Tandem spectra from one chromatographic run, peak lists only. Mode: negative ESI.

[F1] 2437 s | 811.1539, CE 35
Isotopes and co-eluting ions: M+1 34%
#m/z	Height
605.248	100
519.207	96
766.938	95
723.241	93
724.192	64
520.247	61
767.951	56
561.229	41
562.230	33
606.287	26

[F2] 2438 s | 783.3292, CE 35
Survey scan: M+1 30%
#m/z	Height
461.308	100
739.347	50
697.407	44
695.337	18
693.340	12
692.542	12
765.541	11
764.668	9
675.286	8
607.097	7

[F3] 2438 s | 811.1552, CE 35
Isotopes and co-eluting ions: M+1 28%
#m/z	Height
723.228	100
519.210	91
766.952	64
605.251	35
561.189	32
603.131	7
663.259	6
585.168	4
724.588	3

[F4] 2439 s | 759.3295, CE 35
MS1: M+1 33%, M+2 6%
#m/z	Height
483.421	100
437.304	85
551.370	63
741.508	50
715.511	50
673.146	23
615.696	19
671.350	18
277.079	15
639.445	11

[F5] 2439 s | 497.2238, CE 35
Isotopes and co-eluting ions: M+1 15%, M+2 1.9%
#m/z	Height
321.200	100
479.338	50
437.266	44
451.259	38
174.983	21
461.285	20
160.939	15
379.169	11
417.477	7
435.380	7

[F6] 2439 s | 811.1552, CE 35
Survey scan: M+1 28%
#m/z	Height
519.211	100
766.953	96
724.220	89
520.181	77
723.254	70
768.129	63
605.284	45
561.193	37
562.182	28
793.451	25

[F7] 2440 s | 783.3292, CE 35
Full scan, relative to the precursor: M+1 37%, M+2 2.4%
#m/z	Height
461.226	100
739.438	67
695.120	47
765.448	36
697.765	34
697.124	20
738.544	12
693.439	11
607.244	10
764.377	6

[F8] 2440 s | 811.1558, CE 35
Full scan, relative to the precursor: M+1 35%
#m/z	Height
519.186	100
723.152	91
766.957	83
561.243	36
605.272	28
724.271	11
520.197	11
603.174	7
585.119	5
793.296	4

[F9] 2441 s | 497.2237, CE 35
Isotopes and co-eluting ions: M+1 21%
#m/z	Height
321.170	100
479.177	87
437.295	74
451.414	60
175.085	38
379.318	21
156.916	19
461.263	19
453.281	8
231.159	5

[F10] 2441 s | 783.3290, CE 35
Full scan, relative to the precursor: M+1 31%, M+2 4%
#m/z	Height
461.334	100
739.390	70
697.494	35
695.156	25
765.424	18
738.574	14
507.290	12
693.557	9
414.756	6
276.862	6

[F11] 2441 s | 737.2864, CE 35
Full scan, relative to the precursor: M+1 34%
#m/z	Height
415.280	100
649.383	56
485.133	53
693.341	47
651.466	43
277.005	25
719.310	23
575.255	23
632.453	21
561.320	18

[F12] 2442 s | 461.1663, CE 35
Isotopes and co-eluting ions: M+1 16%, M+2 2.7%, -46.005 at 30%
#m/z	Height
415.191	100
293.137	4
329.244	2

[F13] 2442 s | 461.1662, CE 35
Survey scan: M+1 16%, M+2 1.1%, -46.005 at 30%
#m/z	Height
415.218	100
293.223	3
329.285	3

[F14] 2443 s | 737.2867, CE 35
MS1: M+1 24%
#m/z	Height
415.218	100
649.229	52
719.495	47
693.327	46
701.629	31
651.341	31
645.516	30
276.849	24
650.307	24
605.457	22

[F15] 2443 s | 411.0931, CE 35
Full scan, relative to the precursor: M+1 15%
#m/z	Height
367.085	100
259.014	13
396.142	12
348.911	8
393.267	7
392.448	7
248.155	6
351.124	5
397.193	5
210.215	5

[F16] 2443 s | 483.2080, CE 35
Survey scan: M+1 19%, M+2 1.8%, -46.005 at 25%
#m/z	Height
437.231	100
464.375	19
351.272	17
381.125	8
465.327	7
329.082	5
403.369	4
161.057	3
439.282	3
447.506	3

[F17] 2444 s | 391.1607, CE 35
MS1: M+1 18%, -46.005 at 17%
#m/z	Height
345.251	100
347.094	2

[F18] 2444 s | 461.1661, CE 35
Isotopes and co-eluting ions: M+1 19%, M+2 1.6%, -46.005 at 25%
#m/z	Height
415.199	100

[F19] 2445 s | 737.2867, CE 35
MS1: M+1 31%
#m/z	Height
415.187	100
693.134	53
649.165	33
719.256	29
651.394	29
485.300	28
561.353	27
650.358	24
277.183	24
441.335	23

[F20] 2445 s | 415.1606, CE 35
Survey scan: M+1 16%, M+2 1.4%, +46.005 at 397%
#m/z	Height
148.920	100
190.972	34
221.011	23
130.889	21
293.050	20
251.027	18
311.038	18
160.852	15
371.247	10
142.866	10

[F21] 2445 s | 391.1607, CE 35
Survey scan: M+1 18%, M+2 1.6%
#m/z	Height
345.171	100

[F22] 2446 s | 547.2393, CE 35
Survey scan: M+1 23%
#m/z	Height
529.288	100
487.208	29
175.043	23
193.000	18
429.252	17
511.415	14
505.368	13
337.089	9
215.086	8
323.232	7

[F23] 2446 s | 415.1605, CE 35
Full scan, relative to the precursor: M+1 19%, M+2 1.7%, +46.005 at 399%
#m/z	Height
148.938	100
191.046	34
293.159	29
220.911	27
250.937	20
131.013	16
310.975	16
160.899	10
371.297	9
142.903	8

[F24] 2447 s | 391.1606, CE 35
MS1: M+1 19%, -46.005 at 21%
#m/z	Height
345.221	100
347.200	4
331.162	3
376.180	2

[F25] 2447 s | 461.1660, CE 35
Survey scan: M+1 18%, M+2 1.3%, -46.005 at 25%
#m/z	Height
416.251	100
415.323	27
367.155	4
293.173	3
329.149	2

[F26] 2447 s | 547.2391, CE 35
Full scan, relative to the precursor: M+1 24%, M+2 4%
#m/z	Height
529.331	100
487.461	87
511.556	31
235.179	28
323.159	26
173.036	25
193.070	23
175.040	20
503.306	17
191.130	16

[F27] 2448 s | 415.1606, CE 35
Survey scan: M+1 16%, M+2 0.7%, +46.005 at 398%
#m/z	Height
148.923	100
191.105	33
220.867	18
130.904	18
250.903	17
293.172	17
310.967	13
143.060	8
211.052	7
275.129	7

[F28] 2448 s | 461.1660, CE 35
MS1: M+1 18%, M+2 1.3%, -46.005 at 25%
#m/z	Height
416.204	100
415.241	52
367.231	5
293.163	5
329.078	4
330.240	2

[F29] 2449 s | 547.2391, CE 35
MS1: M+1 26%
#m/z	Height
529.398	100
487.335	90
193.067	33
172.978	33
174.952	32
341.157	26
505.293	17
511.230	16
528.787	14
214.937	14

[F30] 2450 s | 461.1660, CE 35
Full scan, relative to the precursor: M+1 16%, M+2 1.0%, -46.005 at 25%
#m/z	Height
416.215	100
415.334	22
293.181	4
367.153	2

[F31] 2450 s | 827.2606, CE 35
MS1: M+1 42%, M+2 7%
#m/z	Height
651.464	100
808.115	79
783.369	77
782.516	51
488.393	46
808.922	45
649.891	43
809.596	39
741.299	33
635.703	33

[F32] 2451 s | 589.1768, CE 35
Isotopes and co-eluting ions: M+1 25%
#m/z	Height
417.150	100
545.241	43
571.400	38
529.314	34
527.362	32
373.170	26
399.225	25
241.069	8
570.724	7
285.031	6

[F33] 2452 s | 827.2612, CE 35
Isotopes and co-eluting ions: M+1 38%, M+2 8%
#m/z	Height
651.330	100
809.345	53
617.491	33
796.142	28
765.112	22
649.260	22
704.380	19
664.785	18
795.341	18
808.109	16

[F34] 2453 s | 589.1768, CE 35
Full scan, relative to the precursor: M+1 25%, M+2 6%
#m/z	Height
417.202	100
571.280	55
545.333	49
529.227	36
399.141	31
527.296	28
373.261	19
241.170	6
540.236	5
541.223	5

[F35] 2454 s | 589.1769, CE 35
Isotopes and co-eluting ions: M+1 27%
#m/z	Height
417.175	100
545.268	45
571.385	41
529.217	35
527.277	29
399.245	28
373.243	17
241.059	6
570.604	5
553.334	3

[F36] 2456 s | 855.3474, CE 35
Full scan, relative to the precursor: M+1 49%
#m/z	Height
698.383	100
837.333	80
722.474	48
439.415	43
811.232	42
793.462	28
769.327	24
723.172	24
732.009	23
517.246	21

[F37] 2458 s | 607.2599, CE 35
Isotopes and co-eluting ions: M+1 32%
#m/z	Height
589.459	100
563.355	27
571.376	18
547.439	11
590.624	11
431.245	8
527.342	6
445.339	6
588.205	5
546.615	4

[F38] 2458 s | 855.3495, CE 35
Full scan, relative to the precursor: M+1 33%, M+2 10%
#m/z	Height
698.443	100
837.366	31
723.418	24
811.242	22
810.058	15
477.301	14
439.310	13
731.950	13
769.415	12
706.368	12

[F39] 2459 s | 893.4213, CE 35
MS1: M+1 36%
#m/z	Height
439.189	100
849.307	58
626.124	55
807.438	53
875.368	37
716.439	37
477.354	36
843.235	35
560.209	22
848.446	20

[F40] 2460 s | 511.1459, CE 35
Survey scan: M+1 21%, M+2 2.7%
#m/z	Height
464.211	100
379.359	58
467.204	48
465.312	34
493.212	31
451.077	16
335.122	7
492.170	6
160.984	5
263.122	5

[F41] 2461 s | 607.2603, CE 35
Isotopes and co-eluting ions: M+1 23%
#m/z	Height
589.403	100
547.395	12
571.387	9
563.414	8
215.119	5
489.366	4
461.152	3
335.221	3
527.435	3
173.037	3

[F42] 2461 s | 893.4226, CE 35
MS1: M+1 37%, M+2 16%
#m/z	Height
439.238	100
848.824	72
807.413	42
440.404	27
626.390	24
337.040	24
875.766	24
874.559	22
716.903	19
695.645	19

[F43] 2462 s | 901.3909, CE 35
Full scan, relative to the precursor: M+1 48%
#m/z	Height
439.313	100
857.424	26
738.449	19
878.714	17
461.265	17
856.404	17
713.164	16
881.789	12
814.420	11
883.240	8

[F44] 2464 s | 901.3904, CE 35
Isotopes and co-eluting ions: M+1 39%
#m/z	Height
439.417	100
856.250	50
857.395	31
461.305	25
738.392	21
882.289	18
883.612	15
778.360	14
868.514	11
813.731	10

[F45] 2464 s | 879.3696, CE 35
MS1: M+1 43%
#m/z	Height
439.241	100
835.540	8
834.635	6
792.325	4
793.546	3
860.928	3

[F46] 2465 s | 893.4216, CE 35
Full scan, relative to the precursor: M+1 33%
#m/z	Height
439.271	100
849.210	100
874.993	59
477.254	37
716.327	35
848.181	32
440.024	21
833.478	19
717.614	15
704.163	14

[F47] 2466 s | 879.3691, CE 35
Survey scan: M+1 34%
#m/z	Height
439.305	100
835.431	8
834.314	7
365.182	4
366.392	2

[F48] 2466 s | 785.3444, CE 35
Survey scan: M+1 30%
#m/z	Height
741.332	100
740.263	37
447.224	11
609.317	8
767.343	8
662.141	5
327.139	4
661.172	4
439.281	4
564.252	3

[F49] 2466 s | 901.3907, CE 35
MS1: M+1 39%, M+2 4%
#m/z	Height
439.258	100
857.328	29
814.645	29
883.465	24
856.112	22
739.344	22
461.265	21
815.438	17
779.484	16
725.377	12

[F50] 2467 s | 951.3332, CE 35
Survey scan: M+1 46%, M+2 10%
#m/z	Height
439.357	100
906.368	27
907.237	10
510.521	5
932.272	5
933.436	4
770.401	4
538.698	4
493.535	3
733.388	2

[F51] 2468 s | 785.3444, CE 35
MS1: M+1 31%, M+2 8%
#m/z	Height
741.422	100
740.295	27
662.162	15
609.254	13
447.175	11
439.357	7
767.370	6
327.029	6
762.805	3
711.669	3

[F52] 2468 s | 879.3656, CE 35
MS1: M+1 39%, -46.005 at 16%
#m/z	Height
439.251	100
835.194	11
834.186	9
792.426	7
793.538	7
835.825	5
861.357	4
702.464	3
856.570	2

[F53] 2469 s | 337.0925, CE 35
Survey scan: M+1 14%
#m/z	Height
191.050	100
163.017	5

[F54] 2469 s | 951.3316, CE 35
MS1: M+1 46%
#m/z	Height
439.328	100
907.288	14
932.687	10
906.423	9
865.287	8
789.435	7
811.006	6
579.497	6
440.200	5
466.865	4

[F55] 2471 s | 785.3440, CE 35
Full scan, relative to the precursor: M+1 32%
#m/z	Height
741.337	100
740.279	60
662.233	8
447.016	7
609.290	7
766.827	6
327.123	4
618.556	4
699.473	4
564.307	3

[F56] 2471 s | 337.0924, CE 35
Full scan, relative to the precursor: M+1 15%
#m/z	Height
191.021	100
163.100	6

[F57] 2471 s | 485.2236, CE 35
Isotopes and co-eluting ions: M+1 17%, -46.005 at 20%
#m/z	Height
439.275	100

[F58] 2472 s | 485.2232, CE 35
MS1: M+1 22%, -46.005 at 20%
#m/z	Height
439.275	100

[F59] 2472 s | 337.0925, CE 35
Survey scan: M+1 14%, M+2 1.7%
#m/z	Height
191.026	100
162.966	6

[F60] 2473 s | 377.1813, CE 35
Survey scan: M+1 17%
#m/z	Height
331.239	100
359.224	13
347.068	5
161.041	5
333.345	3
332.693	3
178.957	2

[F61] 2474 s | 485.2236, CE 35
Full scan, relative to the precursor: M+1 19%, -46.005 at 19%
#m/z	Height
439.281	100

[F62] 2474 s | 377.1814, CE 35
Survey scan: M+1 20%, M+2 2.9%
#m/z	Height
331.268	100
359.288	20
347.294	10
341.201	9
320.138	3
315.193	3
289.279	3
317.232	3
333.267	2
358.423	2

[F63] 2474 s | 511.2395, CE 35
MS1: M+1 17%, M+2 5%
#m/z	Height
465.378	100
464.517	18
379.308	10
451.295	10
335.262	7
493.366	7
431.138	5
467.392	4
393.391	3
492.753	3

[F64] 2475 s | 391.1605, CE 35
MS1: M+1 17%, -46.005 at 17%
#m/z	Height
148.974	100
374.292	53
347.235	48
191.073	42
346.250	42
375.250	40
130.969	29
250.946	20
220.988	17
231.262	12

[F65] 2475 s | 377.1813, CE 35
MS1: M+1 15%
#m/z	Height
331.140	100
359.203	18
347.099	17
333.196	12
286.953	5
303.233	4
148.821	3
215.244	2
231.055	2
239.128	2

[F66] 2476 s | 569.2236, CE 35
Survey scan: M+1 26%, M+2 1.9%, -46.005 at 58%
#m/z	Height
393.398	100
551.309	81
509.133	26
437.443	14
525.219	12
533.459	9
362.378	6
507.370	6
523.100	5
405.306	5

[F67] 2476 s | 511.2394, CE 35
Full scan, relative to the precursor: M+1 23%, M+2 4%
#m/z	Height
465.412	100
464.129	9
493.308	7
451.212	6
335.315	6
379.296	5
475.295	2

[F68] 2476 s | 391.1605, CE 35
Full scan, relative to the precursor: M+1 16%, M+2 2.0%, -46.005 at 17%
#m/z	Height
148.915	100
374.307	87
347.297	45
375.284	39
346.245	33
130.967	29
191.081	24
250.960	23
220.950	21
179.042	16

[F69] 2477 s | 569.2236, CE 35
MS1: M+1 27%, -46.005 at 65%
#m/z	Height
393.355	100
551.337	70
509.407	9
541.144	5
407.350	5
437.433	4
507.385	4
525.308	4
526.065	4
322.049	3

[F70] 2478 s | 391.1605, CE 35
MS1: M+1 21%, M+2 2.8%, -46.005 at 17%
#m/z	Height
345.163	100
373.326	71

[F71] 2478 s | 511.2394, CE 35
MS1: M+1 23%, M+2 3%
#m/z	Height
465.336	100
493.443	7
464.552	6
335.246	5
451.241	5
492.463	3
467.295	2
303.224	2

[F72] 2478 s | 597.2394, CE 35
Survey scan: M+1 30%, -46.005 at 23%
#m/z	Height
579.324	100
417.355	48
447.244	47
333.099	29
481.339	23
429.251	21
465.475	21
237.070	17
553.271	16
361.340	16

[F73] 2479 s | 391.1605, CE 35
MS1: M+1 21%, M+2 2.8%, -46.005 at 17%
#m/z	Height
148.889	100
374.277	98
375.303	47
347.301	40
190.997	30
130.863	26
250.920	22
346.332	20
160.895	15
311.006	14

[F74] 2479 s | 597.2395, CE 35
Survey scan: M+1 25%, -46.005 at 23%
#m/z	Height
429.342	100
579.476	58
565.847	57
435.286	54
537.506	54
447.368	50
417.335	39
361.307	37
465.317	37
567.200	34

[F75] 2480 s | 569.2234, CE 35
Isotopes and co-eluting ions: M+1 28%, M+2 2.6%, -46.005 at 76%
#m/z	Height
393.356	100
551.481	37
550.823	14
507.343	11
525.397	9
333.266	7
479.517	6
375.383	5
226.954	5
509.549	4

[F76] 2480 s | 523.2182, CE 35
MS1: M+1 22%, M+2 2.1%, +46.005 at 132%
#m/z	Height
361.286	100
229.053	4
403.215	2
504.807	2

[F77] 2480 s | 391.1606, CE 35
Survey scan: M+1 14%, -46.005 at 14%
#m/z	Height
373.339	100
345.219	18
355.187	2

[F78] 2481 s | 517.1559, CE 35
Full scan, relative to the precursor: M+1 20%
#m/z	Height
473.265	100
499.256	60
399.209	59
417.215	20
459.242	5

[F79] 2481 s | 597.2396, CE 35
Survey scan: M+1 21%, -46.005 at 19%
#m/z	Height
579.364	100
553.307	66
447.156	45
429.226	40
361.307	36
465.309	30
387.170	22
537.120	21
506.880	19
421.160	17

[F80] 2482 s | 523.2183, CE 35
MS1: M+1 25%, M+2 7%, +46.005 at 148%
#m/z	Height
361.263	100
229.127	5
505.115	4
403.255	4

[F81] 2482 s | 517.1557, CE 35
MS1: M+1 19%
#m/z	Height
473.299	100
399.207	72
499.300	65
417.258	24
459.163	7

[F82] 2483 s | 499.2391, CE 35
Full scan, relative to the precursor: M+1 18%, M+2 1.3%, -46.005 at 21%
#m/z	Height
453.367	100

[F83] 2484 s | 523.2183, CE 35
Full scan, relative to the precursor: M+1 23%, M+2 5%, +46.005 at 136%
#m/z	Height
361.215	100
505.215	6
229.069	6
403.150	4
477.392	3

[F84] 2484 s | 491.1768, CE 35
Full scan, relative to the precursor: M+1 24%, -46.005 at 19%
#m/z	Height
445.224	100
293.112	20
329.198	17
409.220	15
453.267	6
473.428	5
285.212	4
197.032	4
408.208	3
253.070	3

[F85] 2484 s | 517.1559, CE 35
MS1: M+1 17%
#m/z	Height
473.293	100
499.316	62
399.161	62
417.282	25
459.277	5

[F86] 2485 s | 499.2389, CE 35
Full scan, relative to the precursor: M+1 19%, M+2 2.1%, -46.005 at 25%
#m/z	Height
453.291	100
463.197	5

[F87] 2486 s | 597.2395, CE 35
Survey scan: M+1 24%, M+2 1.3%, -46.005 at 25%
#m/z	Height
579.403	100
537.577	83
465.431	76
580.388	51
536.512	33
435.278	32
429.272	32
554.113	30
457.169	28
398.231	25

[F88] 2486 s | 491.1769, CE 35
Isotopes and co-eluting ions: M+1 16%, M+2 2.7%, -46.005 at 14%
#m/z	Height
445.200	100
329.272	25
293.113	13
409.284	8
253.149	6
453.542	6
447.249	6
285.206	4
311.141	4
473.368	3

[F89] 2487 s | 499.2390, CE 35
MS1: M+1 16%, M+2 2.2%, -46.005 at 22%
#m/z	Height
453.369	100
463.329	35
417.442	6
461.361	6
399.220	5
469.377	4
455.258	4
337.251	3
323.026	2

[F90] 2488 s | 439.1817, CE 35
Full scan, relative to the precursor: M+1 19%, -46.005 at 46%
#m/z	Height
307.284	100
393.235	36
161.047	28
293.156	14
421.314	7
233.031	7
420.458	5
125.056	3
148.933	3
174.974	3

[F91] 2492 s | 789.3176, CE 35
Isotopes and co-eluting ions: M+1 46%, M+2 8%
#m/z	Height
325.121	100
744.465	28
745.426	25
326.264	17
627.529	17
771.495	13
626.906	7
613.472	7
743.335	6
365.131	6

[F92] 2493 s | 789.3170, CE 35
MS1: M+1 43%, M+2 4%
#m/z	Height
325.175	100
627.455	53
745.310	40
326.184	23
770.359	23
771.393	19
626.710	19
744.444	15
625.511	14
703.231	11

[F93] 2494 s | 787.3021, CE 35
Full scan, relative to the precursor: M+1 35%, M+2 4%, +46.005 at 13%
#m/z	Height
742.416	100
325.252	47
743.368	31
768.496	27
741.768	26
663.236	8
461.150	7
625.460	6
769.314	6
767.347	5

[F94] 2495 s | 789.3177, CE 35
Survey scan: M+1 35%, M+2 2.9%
#m/z	Height
325.116	100
627.328	22
744.374	16
326.192	14
613.492	8
745.064	8
771.499	7
625.385	6
769.723	6
608.489	5

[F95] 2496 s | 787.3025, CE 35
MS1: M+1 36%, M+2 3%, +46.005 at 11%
#m/z	Height
325.166	100
768.572	39
742.473	38
769.583	29
743.497	24
611.461	18
738.550	14
563.382	14
637.417	13
327.209	12

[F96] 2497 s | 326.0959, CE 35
#m/z	Height
163.950	100
163.004	71
160.948	46
120.060	43
118.954	38
161.949	31
100.880	12
112.913	7
158.973	6
144.023	3

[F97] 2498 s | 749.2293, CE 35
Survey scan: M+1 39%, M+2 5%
#m/z	Height
325.141	100
705.310	9
587.386	6
704.337	5
563.352	4
569.414	3
685.072	3
731.471	2
730.487	2
687.393	2

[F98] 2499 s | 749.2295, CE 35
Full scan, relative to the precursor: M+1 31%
#m/z	Height
325.203	100
705.155	5
587.324	5
731.353	2
701.384	2

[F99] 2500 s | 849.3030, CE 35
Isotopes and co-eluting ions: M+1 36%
#m/z	Height
523.266	100
831.330	16
325.126	9
805.377	9
804.342	6
830.097	5
361.269	5
827.446	4
687.561	3
419.314	3

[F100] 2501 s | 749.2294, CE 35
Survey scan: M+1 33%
#m/z	Height
325.222	100
587.388	7
399.357	3
705.430	3
569.321	3
730.345	2

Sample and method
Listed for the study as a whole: Petroselinum crispum, blank sample
MS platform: LTQ-FT (Thermo Fisher Scientific)
This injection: tissue: shoot; organism: Petroselinum crispum; cultivar: Paramount
Title: LC-MS analysis of parsley
Accession: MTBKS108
